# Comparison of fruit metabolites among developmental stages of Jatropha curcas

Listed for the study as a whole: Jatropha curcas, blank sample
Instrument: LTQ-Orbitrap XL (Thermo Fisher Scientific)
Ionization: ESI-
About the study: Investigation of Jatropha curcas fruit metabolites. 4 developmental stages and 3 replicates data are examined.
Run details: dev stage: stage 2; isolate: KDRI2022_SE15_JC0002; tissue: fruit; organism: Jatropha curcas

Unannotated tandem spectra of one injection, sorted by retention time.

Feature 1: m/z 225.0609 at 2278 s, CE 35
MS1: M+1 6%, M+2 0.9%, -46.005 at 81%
179.056:100 207.144:5

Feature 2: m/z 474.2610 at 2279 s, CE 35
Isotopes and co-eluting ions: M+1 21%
277.197:100

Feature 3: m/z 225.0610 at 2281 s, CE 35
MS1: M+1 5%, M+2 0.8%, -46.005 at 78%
179.033:100 207.035:6

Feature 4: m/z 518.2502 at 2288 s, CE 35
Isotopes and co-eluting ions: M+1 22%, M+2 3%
152.996:12 431.123:100

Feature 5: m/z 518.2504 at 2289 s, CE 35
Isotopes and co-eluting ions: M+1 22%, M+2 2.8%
153.018:12 431.128:100

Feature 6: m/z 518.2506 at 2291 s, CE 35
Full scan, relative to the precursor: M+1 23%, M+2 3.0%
153.122:12 431.235:100

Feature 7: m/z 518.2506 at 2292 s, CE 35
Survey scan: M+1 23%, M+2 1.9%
152.980:13 431.150:100

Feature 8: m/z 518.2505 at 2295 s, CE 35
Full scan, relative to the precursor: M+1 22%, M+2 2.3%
153.033:12 431.221:100

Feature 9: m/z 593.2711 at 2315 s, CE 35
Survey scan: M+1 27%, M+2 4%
222.958:31 241.017:70 259.023:3 277.240:29 315.061:100 333.133:12 413.246:2

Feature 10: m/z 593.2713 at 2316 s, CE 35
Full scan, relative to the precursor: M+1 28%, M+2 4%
223.107:32 241.051:56 259.043:3 277.224:33 315.060:100 333.019:11

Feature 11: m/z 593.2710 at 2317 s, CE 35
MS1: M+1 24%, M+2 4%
223.048:31 241.008:59 277.208:30 315.063:100 333.172:11 413.222:3

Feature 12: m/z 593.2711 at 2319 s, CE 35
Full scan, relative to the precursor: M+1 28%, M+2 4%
223.033:32 241.066:61 259.047:3 277.209:32 315.010:100 333.131:11
